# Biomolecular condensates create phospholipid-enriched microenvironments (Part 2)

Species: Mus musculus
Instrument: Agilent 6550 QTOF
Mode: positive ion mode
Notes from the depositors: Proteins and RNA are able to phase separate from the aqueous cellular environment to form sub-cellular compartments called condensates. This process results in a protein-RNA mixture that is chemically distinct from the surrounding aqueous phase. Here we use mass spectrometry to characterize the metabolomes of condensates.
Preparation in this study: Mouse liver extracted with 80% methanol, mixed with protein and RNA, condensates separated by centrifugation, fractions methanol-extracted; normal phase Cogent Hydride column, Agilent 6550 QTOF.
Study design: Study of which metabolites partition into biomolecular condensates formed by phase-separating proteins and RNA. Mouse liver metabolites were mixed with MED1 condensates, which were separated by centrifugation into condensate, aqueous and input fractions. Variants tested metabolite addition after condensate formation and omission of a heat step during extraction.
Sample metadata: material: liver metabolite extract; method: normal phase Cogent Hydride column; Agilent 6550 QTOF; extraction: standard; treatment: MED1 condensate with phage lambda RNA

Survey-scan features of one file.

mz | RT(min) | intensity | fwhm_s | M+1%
391.2 | 0.57 | 5.4e4 | 3 | -
391.3 | 0.59 | 1.8e5 | 17 | 27
662.1 | 0.59 | 1.6e5 | 5 | 25
679.1 | 0.59 | 1.4e5 | 5 | 24
129.1 | 0.59 | 7.6e4 | 7 | -
978.1 | 0.59 | 7.4e4 | 4 | 43
342.0 | 0.59 | 7.2e4 | 12 | 20
691.0 | 0.59 | 6.0e4 | 5 | -
149.0 | 0.59 | 5.9e4 | 19 | -
187.1 | 0.59 | 4.7e4 | 6 | -
372.3 | 0.59 | 4.6e4 | 5 | -
966.2 | 0.59 | 4.2e4 | 4 | -
293.1 | 0.61 | 8.4e6 | 41 | 10
317.1 | 0.61 | 1.2e6 | 9 | 2
346.0 | 0.61 | 4.8e5 | 11 | 14
419.1 | 0.61 | 3.0e5 | 15 | 22
650.1 | 0.61 | 2.8e5 | 5 | 24
609.1 | 0.61 | 2.3e5 | 16 | 23
89.1 | 0.61 | 2.0e5 | 3 | -
318.1 | 0.61 | 1.4e5 | 10 | 18
638.1 | 0.61 | 1.2e5 | 18 | 26
160.1 | 0.61 | 9.1e4 | 41 | -
235.1 | 0.61 | 9.1e4 | 18 | 11
451.1 | 0.61 | 8.2e4 | 14 | 26
331.1 | 0.61 | 7.0e4 | 5 | -
433.1 | 0.61 | 6.9e4 | 16 | -
110.1 | 0.61 | 6.4e4 | 16 | -
954.1 | 0.61 | 5.7e4 | 13 | 35
925.2 | 0.61 | 5.6e4 | 12 | 34
355.0 | 0.61 | 4.3e4 | 13 | -
437.1 | 0.61 | 4.2e4 | 10 | -
285.2 | 0.62 | 7.1e4 | 18 | -
371.3 | 0.62 | 5.3e4 | 26 | -
285.2 | 0.62 | 5.3e4 | 5 | -
307.1 | 0.64 | 3.0e6 | 24 | 12
292.1 | 0.64 | 1.8e5 | 8 | -
269.2 | 0.64 | 9.2e4 | 8 | -
327.3 | 0.64 | 6.1e4 | 6 | -
382.0 | 0.64 | 4.0e4 | 16 | -
271.2 | 0.67 | 6.1e4 | 12 | 18
229.1 | 0.69 | 4.5e4 | 17 | 26
201.1 | 0.71 | 4.5e5 | 17 | 16
200.1 | 0.71 | 4.8e4 | 22 | -
186.1 | 0.71 | 3.9e4 | 18 | -
327.3 | 0.72 | 6.7e4 | 9 | -
283.2 | 0.72 | 6.7e4 | 16 | -
327.2 | 0.72 | 4.6e4 | 11 | -
325.3 | 0.72 | 4.1e4 | 4 | -
269.2 | 0.74 | 8.0e4 | 18 | 29
61.0 | 0.74 | 6.4e4 | 17 | -
313.2 | 0.74 | 5.9e4 | 19 | -
269.2 | 0.76 | 1.1e5 | 19 | 22
255.2 | 0.76 | 9.1e4 | 42 | -
297.2 | 0.76 | 7.3e4 | 19 | -
213.2 | 0.76 | 6.1e4 | 42 | 20
237.1 | 0.76 | 4.9e4 | 42 | 25
338.3 | 0.76 | 4.2e4 | 32 | -
313.3 | 0.77 | 9.1e4 | 31 | -
255.2 | 0.77 | 8.5e4 | 15 | 11
131.1 | 0.77 | 5.9e4 | 40 | -
89.1 | 0.79 | 2.4e5 | 18 | 5
264.1 | 0.79 | 8.0e4 | 40 | 24
227.2 | 0.79 | 8.0e4 | 42 | 19
327.3 | 0.79 | 6.6e4 | 7 | 26
299.2 | 0.79 | 5.5e4 | 18 | 29
285.2 | 0.81 | 8.1e4 | 37 | 19
299.2 | 0.82 | 7.7e4 | 28 | 21
491.3 | 0.85 | 8.3e4 | 8 | -
335.0 | 0.87 | 4.1e4 | 10 | -
646.3 | 0.89 | 4.6e4 | 10 | 35
492.3 | 0.91 | 4.2e4 | 7 | -
660.3 | 0.91 | 4.1e4 | 9 | 34
297.3 | 0.92 | 7.8e4 | 27 | 34
327.3 | 0.92 | 7.3e4 | 11 | -
341.3 | 0.92 | 6.5e4 | 39 | -
341.3 | 0.92 | 4.9e4 | 26 | -
415.2 | 0.94 | 1.1e5 | 41 | -
545.3 | 0.94 | 4.6e4 | 5 | -
60.0 | 0.95 | 1.4e5 | 50 | -
269.2 | 0.95 | 1.1e5 | 27 | 23
257.2 | 0.95 | 6.0e4 | 7 | -
432.2 | 0.95 | 5.6e4 | 41 | -
330.3 | 0.95 | 5.5e4 | 33 | 29
300.3 | 0.95 | 4.0e4 | 19 | -
325.3 | 0.95 | 4.0e4 | 32 | 36
346.3 | 0.95 | 4.0e4 | 24 | 32
251.0 | 0.97 | 1.7e5 | 8 | -
255.2 | 0.97 | 9.4e4 | 26 | 22
313.3 | 0.97 | 9.4e4 | 25 | -
299.3 | 0.97 | 8.2e4 | 10 | -
353.2 | 0.97 | 6.8e4 | 42 | 17
475.3 | 0.97 | 6.4e4 | 9 | 34
492.3 | 0.97 | 5.7e4 | 7 | 32
355.3 | 0.97 | 5.5e4 | 33 | -
243.2 | 0.97 | 5.2e4 | 27 | -
311.3 | 0.97 | 4.9e4 | 42 | -
329.3 | 0.97 | 4.7e4 | 29 | -
343.3 | 0.97 | 4.6e4 | 27 | 29
287.2 | 0.97 | 4.4e4 | 42 | 21
369.3 | 0.97 | 4.3e4 | 27 | -
